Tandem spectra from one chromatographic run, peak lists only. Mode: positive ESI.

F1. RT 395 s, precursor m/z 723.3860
102.0595 = 508 / 120.0707 = 268 / 124.0717 = 432 / 129.0935 = 869 / 133.0775 = 999 / 144.0674 = 638 / 146.0833 = 417 / 157.1243 = 192 / 159.0847 = 208 / 166.0775 = 424 / 173.1169 = 228 / 177.1005 = 760 / 188.0922 = 247 / 190.1043 = 193 / 210.0993 = 341 / 215.1218 = 220 / 221.1252 = 291 / 232.1132 = 213

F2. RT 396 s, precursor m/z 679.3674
102.0612 = 380 / 115.0661 = 197 / 117.0824 = 197 / 120.0724 = 253 / 124.0730 = 593 / 129.0937 = 548 / 133.0779 = 999 / 137.0534 = 206 / 146.0841 = 596 / 155.0866 = 265 / 159.0810 = 182 / 166.0788 = 720 / 177.1005 = 702 / 190.1110 = 225 / 210.1040 = 336 / 215.1228 = 198 / 218.0865 = 188 / 221.1260 = 268

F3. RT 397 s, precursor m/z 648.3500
102.0602 = 644 / 117.0810 = 166 / 124.0722 = 334 / 129.0949 = 189 / 133.0776 = 999 / 134.0805 = 154 / 139.0238 = 172 / 144.0708 = 364 / 146.0848 = 444 / 155.0895 = 254 / 159.0889 = 155 / 166.0794 = 150 / 168.0984 = 150 / 177.0999 = 803 / 188.0894 = 222 / 221.1240 = 337 / 232.1187 = 149 / 613.3081 = 150

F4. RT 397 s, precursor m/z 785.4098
102.0487 = 238 / 120.0738 = 999 / 129.0571 = 140 / 129.0946 = 757 / 136.0665 = 132 / 159.0700 = 140 / 173.1181 = 157 / 187.0589 = 146 / 187.1337 = 224 / 205.0892 = 185 / 215.1268 = 209 / 216.0854 = 261 / 243.1202 = 140 / 259.0922 = 171 / 286.1245 = 146 / 356.1251 = 168 / 716.3995 = 238 / 716.8991 = 240

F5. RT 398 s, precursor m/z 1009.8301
120.0737 = 999 / 129.0945 = 549 / 173.1184 = 162 / 187.0605 = 206 / 215.1268 = 162 / 216.0853 = 372 / 242.1360 = 167 / 259.0918 = 439 / 277.1028 = 282 / 469.2005 = 173 / 716.4025 = 306 / 716.9047 = 248 / 823.4614 = 438 / 823.9629 = 367 / 840.3381 = 226 / 888.9790 = 265 / 889.4767 = 236 / 997.0172 = 170

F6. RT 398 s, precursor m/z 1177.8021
120.0737 = 738 / 129.0940 = 999 / 216.0851 = 403 / 231.0881 = 308 / 242.1339 = 403 / 630.8933 = 283 / 716.9023 = 503 / 823.4584 = 352 / 823.9631 = 342 / 888.9772 = 490 / 889.4703 = 353 / 939.5020 = 349 / 996.5163 = 438 / 997.0137 = 408 / 1038.5265 = 264 / 1047.0358 = 680 / 1047.5433 = 489 / 1048.0404 = 403

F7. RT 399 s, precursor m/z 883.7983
102.0489 = 199 / 120.0745 = 999 / 129.0961 = 578 / 173.1192 = 156 / 187.0618 = 210 / 187.1347 = 176 / 215.1283 = 207 / 216.0869 = 357 / 243.1233 = 160 / 259.0928 = 235 / 277.1036 = 160 / 356.1271 = 176 / 716.4070 = 330 / 716.9082 = 265 / 773.4487 = 161 / 823.4653 = 248 / 823.9647 = 225 / 840.3437 = 187

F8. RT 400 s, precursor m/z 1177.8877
120.0741 = 999 / 129.0951 = 966 / 216.0868 = 462 / 259.0955 = 411 / 630.3820 = 390 / 716.4078 = 517 / 716.9113 = 394 / 772.9367 = 416 / 823.4617 = 530 / 823.9660 = 832 / 888.9780 = 590 / 889.4811 = 515 / 889.9872 = 414 / 996.5259 = 434 / 997.0224 = 421 / 997.5221 = 395 / 1047.0475 = 498 / 1047.5355 = 557

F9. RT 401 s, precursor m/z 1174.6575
120.0736 = 759 / 129.0959 = 999 / 215.1283 = 281 / 216.0869 = 238 / 630.3834 = 286 / 712.2910 = 300 / 716.4069 = 355 / 716.8993 = 242 / 823.4684 = 384 / 823.9655 = 488 / 888.9844 = 367 / 889.4861 = 292 / 939.5068 = 343 / 996.5162 = 253 / 997.0242 = 250 / 1047.0442 = 448 / 1047.5443 = 412 / 1048.0548 = 333

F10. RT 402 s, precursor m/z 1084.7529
120.0741 = 999 / 129.0961 = 720 / 187.0604 = 271 / 216.0872 = 401 / 242.1389 = 264 / 259.0939 = 361 / 277.1040 = 267 / 630.8874 = 245 / 712.2961 = 275 / 716.4053 = 446 / 716.9084 = 299 / 772.9568 = 263 / 823.4664 = 403 / 823.9628 = 421 / 996.5226 = 292 / 997.0248 = 282 / 1047.0459 = 438 / 1047.5508 = 322

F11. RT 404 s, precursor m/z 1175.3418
120.0771 = 523 / 129.0990 = 999 / 136.0724 = 238 / 201.1215 = 292 / 216.0929 = 258 / 630.9117 = 356 / 699.0477 = 234 / 716.4215 = 232 / 823.4877 = 288 / 889.5034 = 331 / 939.5208 = 222 / 940.0241 = 269 / 996.5461 = 304 / 997.0551 = 210 / 1039.5750 = 214 / 1047.0688 = 445 / 1047.5634 = 445 / 1048.0645 = 275

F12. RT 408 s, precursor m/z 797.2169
110.0710 = 589 / 120.0795 = 561 / 129.1023 = 999 / 133.0848 = 207 / 136.0748 = 393 / 141.1006 = 236 / 159.0912 = 267 / 169.0969 = 227 / 173.1275 = 192 / 177.1083 = 185 / 185.0901 = 198 / 185.1266 = 188 / 185.1631 = 218 / 187.1414 = 176 / 201.1250 = 290 / 212.1050 = 211 / 213.1579 = 188 / 238.1213 = 182

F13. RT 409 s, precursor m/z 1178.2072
120.0801 = 793 / 129.1021 = 999 / 136.0749 = 630 / 197.1241 = 407 / 204.0852 = 353 / 209.0987 = 315 / 216.0962 = 322 / 229.1211 = 351 / 277.1140 = 387 / 284.1215 = 324 / 549.2664 = 371 / 630.9166 = 367 / 716.4346 = 485 / 773.4703 = 436 / 824.0070 = 463 / 997.5709 = 431 / 1047.6040 = 322 / 1048.1377 = 445

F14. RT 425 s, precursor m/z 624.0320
477.9882 = 45 / 540.0063 = 131 / 558.0146 = 43 / 622.0298 = 999

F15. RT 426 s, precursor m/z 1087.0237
120.0813 = 593 / 129.1032 = 999 / 136.0726 = 335 / 141.1001 = 315 / 187.0712 = 435 / 216.0936 = 368 / 229.1201 = 440 / 231.0950 = 516 / 259.1021 = 485 / 340.1420 = 378 / 356.1525 = 356 / 646.3481 = 378 / 716.4387 = 490 / 747.3627 = 313 / 824.5350 = 382 / 889.0363 = 375 / 940.0250 = 347 / 1047.1049 = 375

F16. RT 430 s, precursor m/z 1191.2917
104.0514 = 248 / 120.0796 = 562 / 129.1019 = 401 / 133.0614 = 246 / 136.0752 = 514 / 191.1021 = 278 / 199.1059 = 204 / 228.1356 = 225 / 229.0844 = 318 / 229.1170 = 266 / 244.0930 = 999 / 246.1070 = 406 / 250.1155 = 209 / 260.1076 = 226 / 357.1391 = 360 / 357.1730 = 371 / 470.2185 = 247 / 682.2990 = 226

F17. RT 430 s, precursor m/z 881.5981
110.0722 = 211 / 120.0803 = 711 / 129.1013 = 999 / 130.0633 = 248 / 136.0746 = 385 / 159.0890 = 357 / 173.1281 = 226 / 187.0709 = 258 / 187.1459 = 243 / 215.1377 = 305 / 216.0960 = 387 / 226.1174 = 206 / 231.1023 = 203 / 242.1492 = 268 / 259.1026 = 247 / 277.1196 = 208 / 286.1354 = 216 / 823.5027 = 219

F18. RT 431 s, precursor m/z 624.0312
477.9887 = 62 / 540.0056 = 125 / 558.0154 = 52 / 622.0294 = 999

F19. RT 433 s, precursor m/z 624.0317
477.9895 = 50 / 540.0059 = 128 / 558.0155 = 40 / 622.0292 = 999

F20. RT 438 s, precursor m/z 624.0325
477.9880 = 48 / 540.0059 = 125 / 558.0151 = 40 / 622.0295 = 999

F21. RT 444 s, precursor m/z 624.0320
477.9889 = 62 / 540.0051 = 132 / 558.0156 = 49 / 622.0290 = 999

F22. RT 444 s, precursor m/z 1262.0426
101.0729 = 379 / 129.1008 = 592 / 136.0755 = 553 / 204.1312 = 893 / 221.1292 = 373 / 249.1203 = 451 / 286.1238 = 371 / 314.1168 = 874 / 315.1284 = 563 / 326.1707 = 999 / 429.1728 = 438 / 454.2271 = 680 / 631.3413 = 457 / 741.3217 = 780 / 794.3949 = 624 / 907.4808 = 448 / 908.4913 = 409 / 1091.5916 = 461

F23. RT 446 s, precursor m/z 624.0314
477.9882 = 53 / 540.0058 = 126 / 558.0164 = 42 / 622.0287 = 999

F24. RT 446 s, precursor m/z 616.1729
133.0873 = 45 / 146.0894 = 57 / 147.0381 = 32 / 188.0971 = 34 / 218.0957 = 35 / 368.2451 = 38 / 415.9709 = 34 / 434.3363 = 40 / 452.9073 = 33 / 457.7723 = 32 / 498.1470 = 38 / 539.9946 = 42 / 557.1570 = 345 / 557.2344 = 51 / 558.1670 = 116 / 559.1577 = 41 / 614.1792 = 94 / 616.1754 = 999

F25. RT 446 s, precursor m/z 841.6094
102.0587 = 260 / 110.0712 = 307 / 120.0797 = 802 / 129.1025 = 999 / 136.0747 = 887 / 143.1163 = 350 / 157.1371 = 308 / 171.1128 = 259 / 183.1488 = 318 / 201.1220 = 354 / 240.1371 = 255 / 266.1180 = 236 / 315.1273 = 333 / 326.1708 = 237 / 355.2312 = 277 / 407.1555 = 284 / 478.1958 = 247 / 794.4148 = 290

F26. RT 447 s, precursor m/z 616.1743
133.0839 = 39 / 498.1488 = 52 / 499.1449 = 27 / 539.9879 = 26 / 543.1492 = 22 / 555.1765 = 50 / 557.1636 = 446 / 558.1653 = 163 / 559.1656 = 50 / 614.1808 = 65 / 616.1749 = 999

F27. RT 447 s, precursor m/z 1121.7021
120.0802 = 999 / 129.1017 = 458 / 136.0744 = 551 / 183.1504 = 751 / 204.1351 = 641 / 242.1518 = 473 / 244.0939 = 545 / 314.1151 = 520 / 315.1279 = 581 / 326.1693 = 970 / 429.1813 = 414 / 454.2315 = 559 / 525.2643 = 418 / 631.3387 = 560 / 794.3967 = 585 / 907.4880 = 350 / 908.4924 = 365 / 1020.5688 = 480

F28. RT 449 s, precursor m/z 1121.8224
120.0801 = 696 / 129.1037 = 781 / 136.0752 = 999 / 183.1492 = 478 / 204.1337 = 423 / 242.1501 = 297 / 244.0918 = 355 / 314.1176 = 676 / 315.1293 = 393 / 326.1704 = 615 / 428.2093 = 392 / 454.2309 = 293 / 525.2675 = 431 / 591.2714 = 350 / 631.3394 = 405 / 794.4031 = 646 / 907.4856 = 349 / 1020.5772 = 290

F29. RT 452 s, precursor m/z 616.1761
498.1469 = 39 / 555.1708 = 28 / 556.1679 = 21 / 557.1631 = 493 / 558.1652 = 186 / 559.1671 = 43 / 614.1804 = 117 / 616.1746 = 999

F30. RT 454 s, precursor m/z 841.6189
110.0719 = 455 / 120.0803 = 751 / 129.1014 = 999 / 136.0750 = 929 / 157.1331 = 326 / 159.0904 = 273 / 160.0941 = 237 / 183.1124 = 237 / 183.1478 = 305 / 185.1280 = 280 / 201.1258 = 314 / 235.1149 = 218 / 242.1500 = 271 / 244.0920 = 364 / 315.1288 = 242 / 326.1693 = 320 / 388.2546 = 245 / 794.3959 = 355

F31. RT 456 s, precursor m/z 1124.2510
120.0799 = 999 / 129.1020 = 793 / 136.0752 = 561 / 183.1487 = 466 / 204.1321 = 485 / 217.0643 = 502 / 221.1255 = 470 / 242.1477 = 421 / 244.0948 = 326 / 284.1996 = 350 / 315.1292 = 685 / 326.1695 = 892 / 454.2230 = 479 / 525.2614 = 342 / 631.3440 = 402 / 794.3951 = 527 / 907.4921 = 342 / 1020.5790 = 476

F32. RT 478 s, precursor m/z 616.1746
102.0656 = 35 / 133.0894 = 34 / 135.0300 = 39 / 152.0637 = 35 / 156.0843 = 32 / 166.0913 = 35 / 216.0428 = 33 / 330.9224 = 39 / 393.9551 = 38 / 450.9383 = 32 / 498.1483 = 42 / 540.0046 = 33 / 555.1642 = 37 / 557.1588 = 413 / 558.1684 = 185 / 588.8495 = 32 / 614.1946 = 117 / 616.1733 = 999

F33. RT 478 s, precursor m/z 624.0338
475.9922 = 40 / 477.9895 = 46 / 540.0047 = 120 / 558.0148 = 51 / 622.0294 = 999

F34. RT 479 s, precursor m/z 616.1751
102.0598 = 38 / 120.0780 = 35 / 131.0612 = 35 / 166.0914 = 39 / 191.0969 = 33 / 237.1469 = 35 / 285.7925 = 36 / 419.0301 = 33 / 445.2160 = 34 / 479.1927 = 33 / 498.1494 = 69 / 555.1719 = 38 / 557.1587 = 388 / 558.0023 = 48 / 558.1640 = 164 / 559.1731 = 52 / 614.1781 = 140 / 616.1748 = 999

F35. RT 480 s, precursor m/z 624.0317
477.9884 = 56 / 540.0054 = 127 / 558.0153 = 44 / 622.0291 = 999

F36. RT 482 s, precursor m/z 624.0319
477.9880 = 45 / 540.0060 = 115 / 558.0163 = 50 / 622.0295 = 999

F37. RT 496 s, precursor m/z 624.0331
477.9886 = 58 / 540.0064 = 132 / 558.0151 = 44 / 622.0292 = 999

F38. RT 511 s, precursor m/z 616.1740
131.0612 = 114 / 133.0840 = 140 / 146.0969 = 106 / 170.0910 = 108 / 188.0971 = 159 / 195.0742 = 109 / 198.0758 = 130 / 232.8231 = 105 / 291.1197 = 112 / 313.2779 = 153 / 373.1016 = 106 / 401.9193 = 108 / 540.0085 = 105 / 555.1683 = 136 / 557.1639 = 467 / 558.1587 = 159 / 576.7235 = 115 / 616.1733 = 999

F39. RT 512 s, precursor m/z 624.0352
477.9899 = 59 / 540.0058 = 142 / 558.0146 = 43 / 622.0290 = 999

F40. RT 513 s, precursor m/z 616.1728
124.0815 = 102 / 133.0841 = 125 / 144.0789 = 92 / 146.0997 = 95 / 240.0961 = 126 / 250.0991 = 111 / 271.0092 = 109 / 283.1707 = 107 / 313.2769 = 140 / 314.2757 = 105 / 317.9196 = 98 / 452.6791 = 98 / 498.1516 = 174 / 540.0057 = 122 / 557.1674 = 297 / 558.1667 = 244 / 614.1922 = 113 / 616.1705 = 999

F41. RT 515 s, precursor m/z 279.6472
104.1080 = 190 / 112.9902 = 280 / 118.9197 = 235 / 124.9996 = 275 / 131.0010 = 138 / 136.9315 = 359 / 139.0302 = 114 / 154.9447 = 182 / 158.0394 = 119 / 162.9464 = 538 / 166.0626 = 154 / 180.9583 = 271 / 184.0733 = 999 / 185.0784 = 121 / 192.9592 = 265 / 198.9674 = 235 / 210.9665 = 164 / 228.9794 = 161

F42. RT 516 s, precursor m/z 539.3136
104.1061 = 506 / 146.9815 = 211 / 184.0739 = 170 / 212.0544 = 56 / 240.0957 = 43 / 319.1964 = 46 / 337.2074 = 69 / 337.2725 = 159 / 439.2230 = 77 / 473.2016 = 47 / 483.2480 = 999 / 484.2438 = 139 / 495.1400 = 44 / 499.2033 = 45 / 502.3237 = 112 / 503.3358 = 45 / 539.3169 = 42

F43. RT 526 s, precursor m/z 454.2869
155.0084 = 67 / 282.2753 = 218 / 283.2767 = 48 / 313.2690 = 999 / 314.2729 = 233 / 315.2735 = 41

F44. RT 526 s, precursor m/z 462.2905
93.0717 = 79 / 98.9805 = 99 / 109.0994 = 102 / 135.1158 = 86 / 155.0092 = 88 / 206.1948 = 75 / 247.1338 = 81 / 290.2805 = 999 / 291.2819 = 156 / 308.2891 = 420 / 309.2918 = 76 / 337.1057 = 78 / 355.1333 = 95 / 388.2543 = 145 / 389.2603 = 91 / 444.2880 = 114 / 445.2881 = 101 / 462.2888 = 207

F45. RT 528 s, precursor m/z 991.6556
104.1052 = 115 / 184.0711 = 179 / 478.3206 = 50 / 496.3336 = 999 / 497.3355 = 186 / 991.6550 = 111

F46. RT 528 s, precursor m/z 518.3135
104.1048 = 406 / 146.9794 = 294 / 184.0706 = 124 / 313.2690 = 250 / 415.2186 = 46 / 459.2407 = 999 / 460.2437 = 281 / 461.2484 = 53 / 478.3222 = 52 / 518.3129 = 163

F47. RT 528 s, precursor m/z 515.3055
104.1051 = 445 / 146.9796 = 261 / 184.0701 = 99 / 240.0941 = 42 / 313.2695 = 294 / 314.2727 = 48 / 459.2403 = 999 / 460.2439 = 78 / 478.3211 = 132 / 479.3247 = 47

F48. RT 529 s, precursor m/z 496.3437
104.1069 = 291 / 124.9998 = 117 / 184.0753 = 999 / 185.0764 = 85 / 313.2734 = 65 / 478.3283 = 47 / 496.3399 = 194

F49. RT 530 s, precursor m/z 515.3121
104.1062 = 649 / 125.0046 = 41 / 146.9810 = 303 / 162.9478 = 60 / 180.9552 = 67 / 184.0726 = 63 / 240.1003 = 66 / 313.2725 = 236 / 314.2796 = 60 / 316.9486 = 68 / 449.1997 = 58 / 459.2462 = 999 / 460.2490 = 136 / 478.2528 = 63 / 478.3271 = 135 / 479.3277 = 64 / 485.7708 = 81

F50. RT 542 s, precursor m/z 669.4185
104.1087 = 84 / 106.8644 = 90 / 133.0945 = 153 / 140.0160 = 83 / 140.0701 = 80 / 144.0823 = 105 / 159.0410 = 99 / 184.0790 = 98 / 210.1094 = 86 / 213.0977 = 86 / 216.1013 = 89 / 271.8238 = 89 / 381.2200 = 93 / 401.1986 = 82 / 481.0221 = 84 / 604.6990 = 100 / 622.0359 = 171 / 669.4160 = 999

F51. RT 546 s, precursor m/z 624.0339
477.9885 = 51 / 540.0052 = 129 / 622.0291 = 999

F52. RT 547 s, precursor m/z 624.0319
477.9875 = 46 / 540.0050 = 123 / 558.0159 = 42 / 622.0293 = 999

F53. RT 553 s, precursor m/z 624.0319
477.9899 = 66 / 540.0049 = 145 / 558.0143 = 47 / 622.0281 = 999

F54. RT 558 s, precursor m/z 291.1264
115.9616 = 150 / 117.9577 = 240 / 136.9300 = 172 / 184.0737 = 178 / 191.0029 = 277 / 193.0153 = 902 / 194.0184 = 272 / 207.0338 = 354 / 208.0357 = 432 / 209.0123 = 629 / 210.0102 = 158 / 210.9874 = 249 / 211.0260 = 999 / 212.0211 = 168 / 225.0446 = 992 / 226.0417 = 332 / 227.0222 = 927 / 229.0189 = 255

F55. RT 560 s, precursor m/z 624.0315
477.9883 = 50 / 540.0052 = 126 / 558.0136 = 46 / 622.0295 = 999

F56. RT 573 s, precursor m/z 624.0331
477.9885 = 59 / 540.0056 = 149 / 558.0150 = 50 / 622.0289 = 999

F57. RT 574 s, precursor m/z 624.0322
393.9699 = 46 / 477.9884 = 61 / 540.0048 = 130 / 558.0143 = 55 / 622.0289 = 999

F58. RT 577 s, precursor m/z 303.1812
105.0679 = 227 / 112.9893 = 201 / 118.9969 = 288 / 121.0128 = 884 / 137.0074 = 999 / 138.0044 = 257 / 145.0998 = 291 / 153.0024 = 539 / 154.9400 = 193 / 162.9469 = 229 / 171.0122 = 666 / 180.9576 = 229 / 184.0726 = 281 / 192.9547 = 238 / 203.0920 = 583 / 219.0821 = 246 / 221.1060 = 283 / 237.0925 = 193

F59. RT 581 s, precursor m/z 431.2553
105.0325 = 139 / 112.9987 = 424 / 149.0268 = 230 / 153.0972 = 87 / 167.0842 = 81 / 169.0245 = 999 / 184.0759 = 122 / 200.7677 = 85 / 209.0560 = 77 / 211.9399 = 89 / 219.9755 = 80 / 223.0879 = 76 / 240.1069 = 104 / 260.1247 = 86 / 265.2504 = 84 / 290.0489 = 82 / 301.1403 = 76 / 377.1864 = 74

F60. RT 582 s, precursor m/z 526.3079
98.9812 = 56 / 104.1051 = 106 / 106.0491 = 40 / 124.9982 = 53 / 155.0086 = 218 / 173.0185 = 99 / 184.0710 = 636 / 185.0754 = 51 / 267.2651 = 46 / 341.3011 = 999 / 342.3029 = 246 / 354.2964 = 151 / 355.2982 = 43 / 421.2668 = 40 / 524.3628 = 86

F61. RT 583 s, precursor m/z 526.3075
98.9825 = 69 / 104.1045 = 136 / 106.0475 = 56 / 124.9975 = 43 / 155.0092 = 192 / 173.0186 = 126 / 184.0712 = 538 / 185.0745 = 48 / 267.2654 = 46 / 341.3005 = 999 / 342.3046 = 297 / 343.3073 = 47 / 354.2949 = 169 / 355.2977 = 45 / 524.3614 = 77

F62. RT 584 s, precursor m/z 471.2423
104.1112 = 105 / 106.0756 = 112 / 109.0965 = 121 / 111.0858 = 106 / 112.9978 = 165 / 115.9631 = 208 / 121.1004 = 190 / 134.9836 = 227 / 150.9550 = 115 / 161.0964 = 108 / 169.0190 = 162 / 193.9211 = 108 / 209.0188 = 201 / 328.9727 = 111 / 337.2703 = 165 / 362.2733 = 118 / 424.1885 = 109 / 471.2405 = 999

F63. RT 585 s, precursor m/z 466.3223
112.9983 = 74 / 155.0084 = 106 / 169.0247 = 232 / 187.0375 = 63 / 198.0511 = 72 / 294.3122 = 999 / 295.3156 = 310 / 312.3213 = 284 / 313.3208 = 140 / 337.2705 = 213 / 392.2849 = 143 / 394.2882 = 61 / 419.1693 = 74 / 448.3145 = 104 / 449.3192 = 49 / 463.2889 = 165 / 464.2991 = 125 / 466.3207 = 111

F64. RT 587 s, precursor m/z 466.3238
155.0084 = 100 / 294.3123 = 999 / 295.3157 = 282 / 312.3220 = 233 / 313.3273 = 59 / 392.2888 = 98 / 448.3149 = 81 / 466.3216 = 116

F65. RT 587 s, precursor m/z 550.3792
104.1052 = 161 / 124.9983 = 80 / 184.0706 = 999 / 185.0735 = 75 / 186.0746 = 51 / 367.3147 = 83 / 532.3672 = 96 / 533.3716 = 46 / 550.3792 = 251

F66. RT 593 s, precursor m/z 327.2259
109.1002 = 74 / 135.0469 = 77 / 144.9781 = 83 / 147.1161 = 77 / 157.0592 = 96 / 159.9630 = 78 / 164.0795 = 75 / 171.0757 = 97 / 187.1121 = 155 / 193.1170 = 75 / 213.1268 = 129 / 215.9060 = 86 / 243.8580 = 96 / 267.2109 = 78 / 302.8828 = 78 / 325.2131 = 131 / 325.2839 = 75 / 327.2253 = 999

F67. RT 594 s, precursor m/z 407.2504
54.0602 = 95 / 94.9929 = 131 / 112.9977 = 844 / 114.9997 = 108 / 141.9615 = 95 / 146.0403 = 118 / 169.0243 = 999 / 201.0078 = 105 / 203.1723 = 92 / 247.1500 = 93 / 258.9562 = 118 / 261.2580 = 103 / 275.8599 = 101 / 285.0605 = 95 / 297.1655 = 93 / 316.0332 = 95 / 333.0047 = 100 / 339.1008 = 98

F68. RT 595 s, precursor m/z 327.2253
107.0544 = 74 / 107.0811 = 70 / 119.0876 = 73 / 150.0624 = 69 / 156.9579 = 98 / 171.0744 = 182 / 180.9080 = 72 / 187.1089 = 303 / 205.0950 = 79 / 214.1193 = 70 / 232.2174 = 70 / 233.9429 = 73 / 243.1322 = 87 / 255.0114 = 70 / 286.0548 = 76 / 306.9055 = 73 / 307.2155 = 72 / 327.2263 = 999

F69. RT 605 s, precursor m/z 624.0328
393.9704 = 44 / 477.9884 = 61 / 540.0051 = 134 / 558.0151 = 44 / 622.0286 = 999

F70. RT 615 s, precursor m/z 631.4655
95.0863 = 73 / 102.0819 = 87 / 147.0816 = 70 / 152.0577 = 66 / 169.0298 = 114 / 327.2292 = 999 / 327.7960 = 94 / 328.2341 = 252 / 335.1193 = 68 / 335.2285 = 78 / 340.2954 = 67 / 353.9529 = 68 / 437.8773 = 64 / 472.0055 = 70 / 492.9752 = 67 / 518.2262 = 80 / 563.1426 = 64 / 589.3659 = 70

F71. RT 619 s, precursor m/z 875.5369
113.0022 = 101 / 120.0808 = 101 / 169.0255 = 999 / 170.0279 = 77 / 187.0354 = 209 / 219.2128 = 86 / 308.7191 = 80 / 313.2725 = 603 / 314.2749 = 154 / 339.2887 = 778 / 340.2930 = 204 / 341.2826 = 74 / 407.2528 = 205 / 408.2518 = 108 / 433.2696 = 175 / 434.2676 = 141 / 448.2461 = 60 / 473.2603 = 87

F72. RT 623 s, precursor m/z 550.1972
184.0723 = 687 / 185.9337 = 136 / 197.9277 = 163 / 202.9360 = 220 / 209.9278 = 253 / 211.9156 = 412 / 212.9247 = 206 / 227.9506 = 174 / 229.9290 = 629 / 242.9547 = 144 / 247.9349 = 189 / 257.9600 = 164 / 267.9412 = 154 / 285.9526 = 999 / 286.9576 = 174 / 339.2875 = 193 / 431.1796 = 159 / 504.1901 = 220

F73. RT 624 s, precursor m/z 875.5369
104.0556 = 102 / 112.9978 = 134 / 129.0997 = 95 / 134.9817 = 78 / 135.1164 = 87 / 136.0751 = 98 / 169.0246 = 999 / 170.0292 = 179 / 187.0377 = 151 / 313.2707 = 583 / 314.2775 = 107 / 339.2888 = 587 / 340.2898 = 92 / 407.2585 = 132 / 433.2636 = 176 / 473.2618 = 475 / 474.2646 = 125 / 495.2288 = 79

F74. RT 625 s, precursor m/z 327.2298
135.1156 = 113 / 145.0517 = 115 / 165.0735 = 165 / 184.1300 = 109 / 184.1597 = 113 / 186.2178 = 181 / 213.1602 = 111 / 220.8552 = 148 / 250.9109 = 135 / 257.0055 = 128 / 265.2539 = 120 / 281.1942 = 137 / 301.1282 = 126 / 303.9113 = 120 / 308.2886 = 122 / 309.2886 = 148 / 325.2107 = 150 / 327.2289 = 999

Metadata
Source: Homo sapiens
Acquired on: maXis
Material: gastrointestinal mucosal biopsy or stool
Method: aqueous extract, maXis
Title: Human dataset
